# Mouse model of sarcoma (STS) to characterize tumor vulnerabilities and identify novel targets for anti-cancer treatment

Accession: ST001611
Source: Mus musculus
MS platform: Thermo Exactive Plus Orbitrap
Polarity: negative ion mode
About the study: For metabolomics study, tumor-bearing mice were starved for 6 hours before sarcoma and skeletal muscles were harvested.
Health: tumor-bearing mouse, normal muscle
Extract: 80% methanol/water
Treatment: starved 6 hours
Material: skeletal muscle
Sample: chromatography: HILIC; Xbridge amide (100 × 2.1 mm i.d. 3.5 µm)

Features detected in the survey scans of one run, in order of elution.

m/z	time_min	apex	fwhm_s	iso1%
357.018	7.79	1.4e5	9	-
557.093	7.79	1.3e5	5	-
171.041	7.79	1.3e5	6	-
460.028	7.79	1.3e5	9	-
523.999	7.81	3.4e5	7	-
229.083	7.81	3.1e5	5	-
815.097	7.81	2.9e5	6	-
212.065	7.81	2.2e5	8	-
290.100	7.81	1.8e5	5	-
858.061	7.81	1.7e5	5	-
655.071	7.81	1.5e5	6	-
581.118	7.81	1.3e5	5	-
189.088	7.81	1.2e5	5	-
508.145	7.81	8.6e4	5	-
477.042	7.81	8.5e4	6	-
836.122	7.81	8.0e4	8	-
412.074	7.83	3.4e5	6	-
616.084	7.83	2.1e5	5	-
216.028	7.83	2.1e5	8	-
459.031	7.83	2.1e5	8	-
684.027	7.83	2.1e5	6	-
738.143	7.83	1.4e5	8	-
508.013	7.83	1.4e5	10	-
582.076	7.83	1.3e5	6	-
622.083	7.83	9.2e4	6	-
228.064	7.83	8.0e4	5	-
817.125	7.83	3.6e4	6	-
215.010	7.83	3.5e4	9	-
129.765	7.85	2.4e5	6	-
489.042	7.85	2.0e5	8	-
260.011	7.85	1.9e5	7	-
778.139	7.85	1.8e5	5	-
566.107	7.85	1.8e5	7	-
476.959	7.85	1.5e5	9	-
487.100	7.85	1.3e5	3	-
235.130	7.85	1.2e5	5	-
535.047	7.85	9.3e4	6	-
547.120	7.85	8.8e4	6	-
161.046	7.85	7.1e4	8	-
341.026	7.87	2.7e5	6	-
441.034	7.87	2.7e5	7	-
218.947	7.87	2.7e5	7	-
203.067	7.87	2.6e5	7	-
639.015	7.87	2.0e5	5	-
557.010	7.87	1.9e5	6	-
801.067	7.87	1.7e5	5	-
281.004	7.87	1.6e5	6	-
160.962	7.87	1.3e5	7	-
156.028	7.87	8.0e4	6	-
220.971	7.87	5.8e4	5	-
146.025	7.87	3.4e4	66	-
136.965	7.89	2.7e5	12	-
356.037	7.89	2.7e5	5	-
402.011	7.89	2.4e5	6	-
622.154	7.89	2.4e5	5	-
435.060	7.89	2.1e5	6	-
306.067	7.89	2.0e5	5	-
236.948	7.89	1.7e5	8	-
451.050	7.89	1.5e5	5	-
394.956	7.89	1.4e5	9	-
234.941	7.89	1.3e5	9	-
232.014	7.89	1.2e5	6	-
216.036	7.89	1.1e5	5	-
341.014	7.89	1.1e5	6	-
193.983	7.89	1.0e5	5	-
709.126	7.89	8.8e4	5	-
220.983	7.89	7.6e4	5	-
423.023	7.89	5.6e4	5	-
377.015	7.89	3.0e4	5	-
312.464	7.91	3.0e5	6	32
213.124	7.91	2.0e5	6	-
264.473	7.91	1.6e5	5	-
293.486	7.91	1.4e5	6	-
273.011	7.91	1.3e5	7	-
168.999	7.91	1.2e5	6	-
147.030	7.91	1.0e5	15	-
625.937	7.91	9.2e4	6	-
238.982	7.91	6.1e4	9	-
458.012	7.91	5.0e4	7	-
341.109	7.93	2.6e5	6	-
331.128	7.93	2.2e5	5	-
129.019	7.93	1.8e5	14	-
587.980	7.93	1.6e5	6	27
508.191	7.93	1.1e5	5	-
286.103	7.93	6.6e4	6	-
171.078	7.93	5.5e4	7	-
172.073	7.93	4.8e4	29	-
642.153	7.93	4.3e4	3	-
154.999	7.93	3.7e4	6	-
427.074	7.95	3.2e5	6	-
189.088	7.95	1.7e5	7	-
614.104	7.95	1.3e5	6	-
439.086	7.95	1.2e5	5	-
405.092	7.95	1.2e5	6	-
487.179	7.95	1.1e5	5	-
203.104	7.95	1.1e5	6	-
337.509	7.95	1.1e5	3	-
175.073	7.95	1.0e5	6	-
294.051	7.95	7.4e4	7	-
216.099	7.95	6.7e4	5	-
443.048	7.95	6.3e4	6	-
225.028	7.95	6.0e4	5	-
325.030	7.95	5.9e4	6	-
392.904	7.95	5.7e4	6	-
306.167	7.95	5.5e4	6	-
133.052	7.95	4.5e4	8	-
378.963	7.95	4.2e4	5	-
129.032	7.95	4.0e4	6	-
216.998	7.95	1.8e4	6	-
329.087	7.97	3.0e5	5	-
101.072	7.97	2.7e5	7	-
452.050	7.97	2.5e5	5	-
303.051	7.97	2.3e5	7	-
387.165	7.97	1.8e5	6	-
318.096	7.97	1.8e5	7	-
280.995	7.97	1.7e5	8	-
287.074	7.97	1.3e5	7	-
298.114	7.97	1.3e5	7	-
375.154	7.97	1.2e5	6	-
389.099	7.97	1.1e5	5	-
427.056	7.97	1.1e5	6	-
164.038	7.97	1.1e5	8	-
373.122	7.97	1.0e5	5	-
197.022	7.97	1.0e5	6	-
302.102	7.97	1.0e5	6	-
411.078	7.97	9.1e4	6	-
674.031	7.97	8.9e4	6	-
332.104	7.97	8.9e4	6	-
132.068	7.97	8.2e4	6	-
346.139	7.97	8.1e4	6	-
604.143	7.97	7.7e4	6	-
106.017	7.97	7.3e4	6	-
533.149	7.97	7.2e4	5	-
329.078	7.97	6.5e4	6	-
521.983	7.97	6.1e4	6	-
359.058	7.97	5.7e4	5	-
381.111	7.97	5.3e4	3	-
341.007	7.97	4.8e4	6	-
187.109	7.97	4.4e4	5	-
149.075	7.97	3.6e4	5	-
142.039	7.97	3.6e4	5	-
248.056	7.97	3.4e4	6	-
473.022	7.97	2.6e4	8	-
234.158	7.97	2.0e4	23	-
188.104	7.98	1.4e5	6	-
227.053	7.98	1.0e5	7	-
183.018	7.98	9.7e4	7	-
397.115	7.98	8.1e4	10	-
271.105	7.98	7.0e4	5	-
411.091	7.98	5.8e4	5	-
129.092	7.98	4.0e4	26	-
362.986	7.98	3.9e4	6	-
482.961	7.98	3.6e4	7	-
174.013	7.98	3.5e4	13	-
251.962	7.98	2.9e4	5	-
272.086	8.00	3.3e5	5	-
286.081	8.00	1.4e5	6	-
243.030	8.00	7.4e4	9	-
471.152	8.00	6.3e4	6	-
299.097	8.00	5.0e4	5	-
308.063	8.00	4.6e4	6	-
152.996	8.00	4.5e4	8	-
259.971	8.00	3.7e4	18	-
262.468	8.00	3.6e4	8	-
400.042	8.00	3.5e4	6	-
172.010	8.00	3.1e4	9	-
210.026	8.00	2.9e4	6	-
312.026	8.02	2.7e5	5	-
237.989	8.02	2.0e5	11	-
474.079	8.02	1.7e5	6	-
223.994	8.02	1.6e5	6	-
383.115	8.02	1.5e5	7	-
202.012	8.02	1.0e5	7	-
229.023	8.02	9.6e4	7	-
148.061	8.02	9.1e4	6	-
388.150	8.02	8.7e4	8	-
111.020	8.02	8.3e4	21	-
186.038	8.02	8.2e4	8	-
231.060	8.02	7.7e4	5	-
334.008	8.02	6.3e4	5	-
262.025	8.02	5.2e4	5	-
186.026	8.02	4.5e4	7	-
202.003	8.02	4.4e4	5	-
315.997	8.02	4.1e4	5	-
296.125	8.02	3.5e4	7	-
219.978	8.02	3.0e4	7	-
466.999	8.02	2.4e4	22	-
223.138	8.02	2.0e4	8	-
142.016	8.02	1.7e4	10	-
114.020	8.04	2.0e5	8	-
304.188	8.04	1.9e5	5	-
320.158	8.04	1.3e5	5	-
415.221	8.04	1.3e5	7	28
342.140	8.04	1.3e5	6	-
230.115	8.04	8.7e4	6	-
434.119	8.04	7.5e4	6	-
301.113	8.04	6.5e4	5	-
479.284	8.04	6.2e4	5	-
251.005	8.04	4.9e4	8	-
290.172	8.04	4.1e4	6	-
453.175	8.04	4.0e4	10	-
213.049	8.04	3.5e4	10	-
215.046	8.04	3.2e4	5	-
158.127	8.04	2.1e4	54	-
220.179	8.04	1.7e4	13	-
116.007	8.04	1.6e4	13	-
349.185	8.06	3.3e5	5	12
256.096	8.06	3.2e5	7	-
431.192	8.06	2.9e5	5	15
333.215	8.06	2.6e5	6	-
294.047	8.06	2.1e5	7	-
418.149	8.06	2.0e5	6	15
157.062	8.06	1.9e5	6	-
315.108	8.06	1.6e5	7	-
161.057	8.06	1.5e5	6	-
175.086	8.06	1.4e5	6	-
132.080	8.06	1.4e5	6	-
506.166	8.06	1.2e5	6	-
263.161	8.06	9.9e4	5	-
202.083	8.06	9.3e4	7	-
371.167	8.06	5.7e4	4	-
299.138	8.06	5.2e4	5	-
446.152	8.06	4.3e4	5	-
585.149	8.06	4.1e4	6	-
332.078	8.06	4.0e4	6	-
289.189	8.06	3.9e4	6	-
310.021	8.06	3.5e4	6	-
351.024	8.06	3.4e4	6	-
355.198	8.06	3.4e4	5	-
204.124	8.06	2.7e4	7	-
227.115	8.06	2.6e4	6	-
171.103	8.06	2.4e4	55	-
509.015	8.06	1.6e4	7	-
327.140	8.06	1.5e4	5	-
158.119	8.08	2.0e5	7	-
196.070	8.08	1.7e5	7	-
516.205	8.08	1.6e5	6	-
162.077	8.08	1.2e5	7	-
256.091	8.08	1.0e5	7	-
377.266	8.08	9.4e4	5	-
324.124	8.08	5.2e4	6	-
560.257	8.08	4.9e4	5	-
300.143	8.08	4.8e4	5	-
181.048	8.08	4.7e4	6	-
584.208	8.08	4.4e4	5	-
338.099	8.08	3.0e4	5	-
316.101	8.08	2.9e4	5	-
153.028	8.08	2.8e4	8	-
682.265	8.08	2.4e4	10	-
360.152	8.08	2.4e4	5	-
376.055	8.08	2.4e4	5	-
128.072	8.08	2.4e4	7	-
212.044	8.08	2.4e4	6	-
119.035	8.08	2.1e4	21	-
221.067	8.10	2.6e5	7	10
401.131	8.10	1.7e5	7	18
441.103	8.10	1.0e5	7	-
399.200	8.10	9.7e4	7	-
493.168	8.10	6.3e4	6	-
211.001	8.10	5.9e4	16	-
115.076	8.10	4.8e4	37	-
466.124	8.10	4.1e4	9	-
473.163	8.10	3.9e4	5	-
482.128	8.10	3.8e4	7	-
263.077	8.10	3.3e4	6	-
281.088	8.10	3.2e4	6	-
222.015	8.10	2.8e4	17	-
416.023	8.10	2.6e4	60	-
278.078	8.10	2.5e4	6	-
116.935	8.10	2.3e4	28	-
447.063	8.10	2.0e4	5	-
208.083	8.10	1.5e4	15	-
321.131	8.12	2.0e5	6	9
178.960	8.12	8.3e4	21	-
101.024	8.12	5.8e4	12	-
369.022	8.12	5.7e4	31	-
114.936	8.12	4.2e4	31	-
152.044	8.12	2.7e4	9	-
472.179	8.12	2.5e4	5	-
175.947	8.12	2.3e4	27	-
277.057	8.12	2.3e4	11	-
155.002	8.12	2.3e4	10	-
217.989	8.12	2.1e4	16	-
238.076	8.12	1.9e4	5	-
243.048	8.12	1.9e4	6	-
241.217	8.12	1.6e4	17	-
356.580	8.14	2.8e5	6	29
601.140	8.14	6.8e4	9	-
714.169	8.14	6.7e4	5	-
188.068	8.14	4.4e4	5	-
241.059	8.14	4.0e4	34	-
448.005	8.14	3.7e4	26	-
240.000	8.14	2.2e4	21	-
198.983	8.14	2.2e4	27	-
511.107	8.14	2.0e4	6	-
419.108	8.14	1.9e4	10	-
252.970	8.14	1.9e4	14	-
353.053	8.14	1.7e4	7	-
496.179	8.14	1.5e4	5	-
180.958	8.14	1.3e4	14	-
122.970	8.17	1.7e5	7	-
367.066	8.17	7.1e4	7	-
357.179	8.17	2.9e4	6	-
157.087	8.17	2.2e4	21	-
513.123	8.17	1.8e4	5	-
110.036	8.17	1.5e4	17	-
163.008	8.17	1.2e4	13	-
154.975	8.19	2.9e5	6	-
201.038	8.19	2.6e5	6	-
225.062	8.19	2.5e5	6	-
159.030	8.19	1.9e5	6	-
117.019	8.19	1.7e5	6	-
261.047	8.19	1.1e5	6	-
145.098	8.19	1.0e5	7	-
136.964	8.19	9.8e4	7	-
177.041	8.19	9.1e4	6	-
321.069	8.19	8.6e4	6	-
113.025	8.19	8.2e4	10	-
143.035	8.19	8.2e4	10	-
367.106	8.19	7.6e4	5	-
320.075	8.19	6.0e4	5	-
314.906	8.19	5.1e4	14	-
310.126	8.19	4.1e4	6	-
312.109	8.19	4.1e4	6	-
126.905	8.19	3.7e4	13	-
325.125	8.19	3.3e4	5	-
166.975	8.19	3.2e4	7	-
313.152	8.19	2.9e4	6	-
281.070	8.19	2.9e4	5	-
423.031	8.19	2.8e4	14	-
314.077	8.19	2.6e4	5	-
818.595	8.19	2.6e4	16	-
292.924	8.19	2.5e4	11	-
136.052	8.19	2.5e4	15	-
314.989	8.19	2.5e4	5	-
429.020	8.19	2.4e4	6	-
245.028	8.19	2.1e4	5	-
353.507	8.19	2.1e4	5	-
314.980	8.19	1.9e4	5	-
265.075	8.19	1.8e4	16	-
204.026	8.19	1.5e4	15	-
327.182	8.19	1.4e4	14	-
138.020	8.19	1.4e4	14	-
241.018	8.19	1.2e4	13	-
299.015	8.21	2.4e5	6	-
221.012	8.21	1.6e5	6	-
252.039	8.21	1.3e5	10	-
215.033	8.21	6.6e4	6	-
337.046	8.21	5.8e4	6	-
254.913	8.21	5.6e4	7	-
196.895	8.21	5.2e4	7	-
155.010	8.21	5.1e4	20	-
155.059	8.21	5.0e4	15	-
219.049	8.21	4.8e4	5	-
246.950	8.21	4.6e4	7	-
236.903	8.21	4.0e4	6	-
175.025	8.21	3.9e4	13	-
217.012	8.21	3.7e4	5	-
341.147	8.21	3.3e4	6	-
219.036	8.21	3.0e4	5	-
202.939	8.21	3.0e4	6	-
407.118	8.21	2.9e4	5	-
286.189	8.21	2.8e4	9	-
221.984	8.21	2.7e4	11	-
235.014	8.21	2.7e4	5	-
263.038	8.21	2.6e4	5	-
336.888	8.21	2.5e4	11	-
243.966	8.21	2.0e4	13	-
431.037	8.21	1.8e4	5	-
213.186	8.21	1.5e4	14	-
130.993	8.21	1.4e4	9	-
338.067	8.21	1.4e4	9	-
394.956	8.21	1.2e4	11	-
122.970	8.23	2.0e5	6	-
178.072	8.23	4.8e4	8	-
236.065	8.23	3.1e4	11	-
283.029	8.23	2.5e4	9	-
247.049	8.23	2.5e4	10	-
300.121	8.23	2.3e4	5	-
127.001	8.23	2.2e4	19	-
116.929	8.23	2.2e4	21	-
653.243	8.23	1.8e4	11	-
228.064	8.23	1.7e4	8	-
164.072	8.23	1.4e4	19	-
170.057	8.23	1.4e4	10	-
256.996	8.23	1.4e4	13	-
168.981	8.23	1.2e4	8	-
273.002	8.23	1.1e4	8	-
272.150	8.23	9.9e3	6	-
366.064	8.25	3.4e5	5	-
297.157	8.25	1.9e5	6	16
264.109	8.25	1.7e5	8	11
280.036	8.25	1.1e5	13	-
211.084	8.25	7.3e4	6	-
161.010	8.25	5.5e4	20	-
405.092	8.25	5.0e4	8	-
172.958	8.25	4.6e4	17	-
274.021	8.25	4.2e4	11	-
255.110	8.25	4.2e4	5	-
230.022	8.25	3.7e4	11	-
